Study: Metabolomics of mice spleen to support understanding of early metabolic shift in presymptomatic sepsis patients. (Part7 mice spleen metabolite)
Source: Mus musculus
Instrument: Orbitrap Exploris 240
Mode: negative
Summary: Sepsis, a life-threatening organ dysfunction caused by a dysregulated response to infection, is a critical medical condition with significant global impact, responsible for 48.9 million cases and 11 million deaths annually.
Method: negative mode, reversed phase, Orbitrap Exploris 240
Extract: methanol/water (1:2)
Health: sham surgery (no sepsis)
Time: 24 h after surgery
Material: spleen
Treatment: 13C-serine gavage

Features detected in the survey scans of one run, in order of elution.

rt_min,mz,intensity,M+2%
5.32,356.068,1.0e5,-
5.32,240.099,6.3e4,-
5.34,613.136,3.6e5,-
5.34,649.113,2.7e5,-
5.34,308.102,2.0e5,-
5.34,213.088,1.9e5,-
5.34,346.162,1.8e5,-
5.34,386.118,1.6e5,-
5.34,335.121,6.9e4,-
5.35,357.214,4.4e5,-
5.35,485.005,4.1e5,-
5.35,468.942,3.4e5,-
5.35,469.949,3.0e5,-
5.35,478.971,2.7e5,-
5.35,433.973,2.6e5,29
5.35,277.083,2.6e5,-
5.35,373.173,2.5e5,-
5.35,471.946,2.1e5,-
5.35,412.064,1.9e5,-
5.35,589.932,1.8e5,-
5.35,470.937,1.7e5,-
5.35,290.118,1.6e5,-
5.35,134.048,1.5e5,-
5.35,774.447,1.4e5,-
5.35,458.070,1.3e5,-
5.35,387.189,1.1e5,-
5.35,302.135,1.0e5,-
5.35,480.967,8.8e4,-
5.35,389.168,8.5e4,-
5.35,388.084,7.7e4,-
5.35,504.918,7.5e4,-
5.35,471.207,7.4e4,-
5.35,528.953,7.2e4,-
5.35,511.989,7.2e4,-
5.35,506.915,6.3e4,-
5.35,538.982,6.1e4,-
5.35,205.035,5.8e4,-
5.35,191.020,5.7e4,-
5.36,406.123,4.8e5,-
5.36,392.055,1.7e5,-
5.36,532.264,1.4e5,-
5.36,460.046,1.3e5,-
5.36,131.035,1.3e5,-
5.36,316.152,1.2e5,-
5.36,690.126,1.2e5,-
5.36,371.267,9.4e4,-
5.36,277.119,8.3e4,-
5.36,382.026,7.5e4,-
5.37,403.097,3.5e5,-
5.37,511.219,3.2e5,-
5.37,521.248,3.2e5,-
5.37,589.236,2.7e5,-
5.37,437.053,2.4e5,-
5.37,538.238,2.2e5,-
5.37,427.024,1.3e5,-
5.37,387.225,1.0e5,-
5.37,611.174,1.0e5,-
5.37,350.183,8.3e4,-
5.37,416.995,8.2e4,-
5.37,394.056,6.1e4,-
5.38,301.131,3.5e5,-
5.38,302.066,3.2e5,-
5.38,411.012,1.5e5,-
5.38,440.263,1.2e5,-
5.38,304.063,1.1e5,-
5.38,329.085,9.1e4,-
5.38,392.951,8.5e4,-
5.39,493.219,3.2e5,30
5.39,364.199,2.8e5,-
5.39,571.235,2.5e5,-
5.39,520.238,2.3e5,-
5.39,400.983,1.6e5,-
5.39,390.954,1.3e5,-
5.39,503.247,8.7e4,-
5.39,437.089,7.7e4,-
5.40,215.868,3.4e5,-
5.40,125.873,3.0e5,-
5.40,136.910,2.6e5,-
5.40,336.859,2.5e5,-
5.40,180.900,2.2e5,-
5.40,217.866,2.1e5,-
5.40,229.874,2.0e5,-
5.40,137.899,1.9e5,-
5.40,127.870,1.9e5,-
5.40,170.871,1.8e5,-
5.40,180.973,1.4e5,-
5.40,177.957,1.2e5,-
5.40,197.902,1.2e5,-
5.40,256.955,1.1e5,-
5.40,187.861,1.1e5,-
5.40,515.247,9.6e4,-
5.40,205.840,9.2e4,-
5.40,326.830,9.1e4,-
5.40,207.837,7.9e4,-
5.40,182.897,7.8e4,-
5.40,257.914,7.7e4,-
5.40,248.887,7.1e4,-
5.40,231.871,7.1e4,-
5.40,238.858,7.0e4,-
5.40,123.902,6.8e4,-
5.40,258.916,6.1e4,-
5.40,193.877,5.9e4,-
5.41,160.842,4.0e5,101
5.41,221.947,3.1e5,-
5.41,126.881,2.1e5,-
5.41,239.903,1.9e5,-
5.41,128.878,1.4e5,-
5.41,211.918,1.2e5,-
5.41,172.868,1.2e5,-
5.41,219.846,1.2e5,-
5.41,183.848,1.1e5,-
5.41,819.428,1.0e5,-
5.41,307.856,9.5e4,-
5.41,221.843,8.4e4,-
5.41,185.845,7.8e4,-
5.41,134.988,7.1e4,-
5.41,167.928,6.7e4,-
5.41,153.900,6.3e4,-
5.41,92.920,6.0e4,-
5.41,197.890,5.8e4,-
5.41,192.993,5.5e4,-
5.42,400.013,4.8e5,23
5.42,410.042,3.8e5,-
5.42,294.123,2.5e5,-
5.42,470.237,2.3e5,-
5.42,343.235,2.1e5,-
5.42,221.093,1.7e5,-
5.42,365.044,1.4e5,-
5.42,372.139,1.3e5,-
5.42,304.152,1.3e5,-
5.42,379.112,7.9e4,-
5.42,355.015,7.8e4,-
5.42,367.045,7.7e4,-
5.42,364.036,7.2e4,-
5.42,244.076,6.8e4,-
5.42,320.886,6.0e4,-
5.42,343.199,6.0e4,-
5.44,459.930,2.2e5,54
5.44,479.988,1.8e5,-
5.44,469.959,1.7e5,-
5.44,233.097,1.6e5,-
5.44,932.460,1.5e5,-
5.44,581.270,1.5e5,-
5.44,434.990,1.1e5,-
5.44,391.235,1.0e5,-
5.44,817.963,8.0e4,-
5.44,424.961,7.7e4,-
5.44,173.926,7.5e4,-
5.44,357.961,7.4e4,-
5.44,144.923,6.9e4,-
5.44,580.920,6.3e4,-
5.45,374.959,4.5e5,61
5.45,341.084,3.5e5,-
5.45,102.949,3.4e5,-
5.45,364.087,2.9e5,-
5.45,443.262,2.1e5,-
5.45,489.268,2.0e5,-
5.45,274.141,1.4e5,-
5.45,381.155,1.1e5,-
5.45,410.936,1.1e5,-
5.45,412.933,9.0e4,-
5.45,393.022,8.5e4,-
5.45,408.095,8.0e4,-
5.45,459.171,6.2e4,-
5.46,316.188,4.5e5,-
5.46,379.023,1.8e5,-
5.46,718.380,1.7e5,-
5.46,479.239,1.6e5,-
5.46,450.149,1.4e5,-
5.46,481.080,1.1e5,-
5.46,357.214,1.1e5,-
5.46,366.064,9.8e4,-
5.46,471.051,8.8e4,-
5.46,506.258,7.2e4,-
5.46,436.082,6.9e4,-
5.46,461.022,6.4e4,-
5.46,430.180,5.9e4,-
5.47,258.146,1.9e5,-
5.47,378.016,1.9e5,-
5.47,390.037,1.5e5,-
5.47,138.907,8.3e4,-
5.47,380.008,8.2e4,-
5.47,367.987,7.8e4,-
5.47,345.039,6.7e4,-
5.47,370.986,5.9e4,-
5.48,359.183,3.1e5,-
5.48,164.836,1.2e5,-
5.48,338.184,8.7e4,-
5.48,170.833,6.7e4,-
5.48,189.858,6.4e4,-
5.49,416.252,2.7e5,-
5.49,112.040,1.0e5,-
5.49,399.273,8.8e4,-
5.49,317.091,8.5e4,-
5.50,317.045,3.6e5,-
5.50,308.023,1.8e5,-
5.50,272.125,1.7e5,-
5.50,399.083,1.6e5,-
5.50,352.100,1.6e5,-
5.50,706.906,1.4e5,-
5.50,384.010,9.7e4,-
5.50,776.359,8.9e4,-
5.50,386.039,8.4e4,-
5.50,463.983,6.7e4,-
5.51,528.268,4.0e5,-
5.51,444.168,3.8e5,-
5.51,640.253,2.9e5,-
5.51,490.174,2.4e5,-
5.51,297.995,1.3e5,-
5.51,513.163,1.3e5,-
5.51,360.177,9.1e4,-
5.51,315.168,7.6e4,-
5.51,199.007,7.5e4,-
5.51,403.921,7.5e4,-
5.51,154.089,7.3e4,-
5.51,342.167,5.5e4,-
5.52,536.085,4.7e5,-
5.52,132.868,3.4e5,-
5.52,242.080,3.1e5,-
5.52,85.029,3.0e5,-
5.52,155.874,2.6e5,-
5.52,134.865,2.5e5,-
5.52,455.214,2.4e5,-
5.52,382.011,2.2e5,-
5.52,553.137,2.2e5,-
5.52,486.939,2.0e5,-
5.52,405.073,1.7e5,-
5.52,300.066,1.6e5,-
5.52,157.872,1.6e5,-
5.52,341.008,1.3e5,-
5.52,110.976,1.2e5,-
5.52,288.156,1.1e5,-
5.52,180.034,1.1e5,-
5.52,136.863,9.5e4,-
5.52,171.116,9.4e4,-
5.52,436.233,8.2e4,-
5.52,201.071,7.1e4,-
5.52,453.993,6.7e4,-
5.52,71.773,5.4e4,-
5.53,572.062,3.8e5,31
5.53,329.057,3.2e5,-
5.53,162.982,1.7e5,-
5.53,401.924,1.2e5,-
5.53,331.115,1.2e5,-
5.53,151.051,1.1e5,-
5.53,130.944,1.1e5,-
5.53,331.053,1.1e5,-
5.53,203.087,7.5e4,-
5.53,299.992,5.6e4,-
5.55,436.118,2.6e5,-
5.55,437.125,2.4e5,-
5.55,267.080,2.3e5,-
5.55,482.124,1.8e5,-
5.55,332.183,1.4e5,-
5.55,301.152,8.8e4,-
5.55,126.905,6.0e4,-
5.55,321.067,5.5e4,-
5.56,371.266,4.0e5,-
5.56,213.124,3.3e5,-
5.56,274.141,2.2e5,-
5.56,316.152,1.5e5,-
5.56,187.109,6.4e4,-
5.57,419.047,4.9e5,-
5.57,384.078,3.8e5,-
5.57,695.312,3.8e5,-
5.57,232.931,3.3e5,-
5.57,188.941,2.8e5,-
5.57,318.167,2.5e5,-
5.57,497.064,2.4e5,-
5.57,375.225,2.1e5,-
5.57,329.219,1.9e5,-
5.57,601.197,1.7e5,-
5.57,229.937,1.6e5,-
5.57,157.931,1.4e5,-
5.57,143.952,1.2e5,-
5.57,185.947,1.2e5,-
5.57,294.030,1.2e5,-
5.57,427.079,1.0e5,-
5.57,175.942,9.1e4,-
5.57,308.006,8.9e4,-
5.57,186.934,8.7e4,-
5.57,433.071,8.5e4,-
5.57,575.006,8.4e4,-
5.57,371.194,7.8e4,-
5.57,253.968,7.4e4,-
5.57,189.940,7.4e4,-
5.57,266.012,7.3e4,-
5.57,141.936,7.3e4,-
5.57,472.077,7.3e4,-
5.57,191.020,6.7e4,-
5.57,421.927,6.6e4,-
5.57,205.035,5.6e4,-
5.58,697.347,3.2e5,-
5.58,302.172,3.1e5,-
5.58,289.945,3.0e5,60
5.58,467.933,2.7e5,-
5.58,265.004,2.7e5,-
5.58,426.072,1.8e5,-
5.58,418.039,1.8e5,-
5.58,388.199,1.8e5,-
5.58,318.010,1.5e5,-
5.58,371.241,1.3e5,-
5.58,245.097,1.3e5,-
5.58,388.040,1.2e5,-
5.58,661.134,1.1e5,-
5.58,377.989,7.3e4,-
5.58,254.976,6.9e4,-
5.58,199.109,6.8e4,-
5.58,395.171,5.9e4,-
5.59,676.188,4.3e5,-
5.59,501.080,4.1e5,-
5.59,361.105,3.3e5,-
5.59,302.136,2.3e5,-
5.59,542.061,1.6e5,-
5.59,347.037,1.6e5,-
5.59,584.121,1.5e5,-
5.59,359.194,1.5e5,-
5.59,337.008,1.3e5,-
5.59,315.100,1.2e5,-
5.59,496.055,1.0e5,-
5.59,455.932,8.9e4,-
5.59,312.951,8.5e4,-
5.59,372.985,8.1e4,-
5.59,637.369,7.8e4,-
5.59,504.083,7.2e4,-
5.59,339.005,7.1e4,-
5.59,374.981,6.2e4,-
5.59,322.979,6.2e4,-
5.59,586.118,5.8e4,-
5.60,553.292,2.6e5,-
5.60,371.977,1.7e5,-
5.60,298.966,1.4e5,-
5.60,544.293,1.3e5,-
5.60,373.974,1.2e5,-
5.60,471.294,1.1e5,-
5.60,415.231,1.1e5,-
5.60,600.373,1.1e5,-
5.60,354.999,9.5e4,-
5.60,300.962,5.8e4,-
5.60,288.937,5.8e4,-
5.60,324.151,5.7e4,-
5.60,466.242,5.6e4,-
5.61,322.154,1.7e5,-
5.61,376.981,9.7e4,-
5.61,349.173,9.2e4,-
5.62,809.381,2.3e5,-
5.62,125.873,1.5e5,-
5.62,465.121,1.3e5,-
5.62,316.152,1.1e5,-
5.62,127.870,1.1e5,-
5.62,281.114,6.8e4,-
5.63,336.018,3.8e5,-
5.63,346.209,2.1e5,-
5.63,443.214,1.9e5,-
5.63,325.990,1.6e5,-
5.63,291.021,1.2e5,-
5.63,301.049,1.1e5,-
5.63,338.015,1.1e5,-
5.63,172.868,1.1e5,-
5.63,327.987,1.0e5,-
5.63,300.204,9.4e4,-
5.63,300.041,9.2e4,-
5.63,780.921,8.7e4,-
5.63,324.133,8.2e4,-
5.63,251.104,6.7e4,-
5.63,328.995,6.4e4,-
5.63,238.858,6.3e4,-
5.64,354.144,4.7e5,-
5.64,432.160,4.3e5,-
5.64,288.157,2.2e5,-
5.64,332.183,1.7e5,-
5.64,356.140,1.4e5,-
5.64,381.162,1.3e5,-
5.64,402.149,1.2e5,-
5.64,442.032,1.2e5,-
5.64,432.003,1.2e5,-
5.64,274.141,8.0e4,-
5.64,691.332,6.4e4,-
5.67,317.126,3.5e5,-
5.67,609.337,3.0e5,-
5.67,424.058,2.3e5,-
5.67,393.128,2.1e5,-
5.67,302.172,2.0e5,-
5.67,379.060,1.4e5,-
5.67,414.029,1.4e5,-
5.67,559.278,9.9e4,-
5.67,379.175,8.6e4,-
5.67,267.073,7.4e4,-
5.67,457.192,7.2e4,-
5.67,416.165,6.4e4,-
5.67,405.008,6.1e4,-
5.67,347.122,5.6e4,-
5.68,306.008,4.9e5,-
5.68,524.135,4.2e5,-
5.68,396.127,2.8e5,-
5.68,317.045,2.6e5,-
5.68,341.984,2.3e5,-
5.68,459.210,2.1e5,-
5.68,272.162,1.6e5,-
5.68,343.981,1.5e5,-
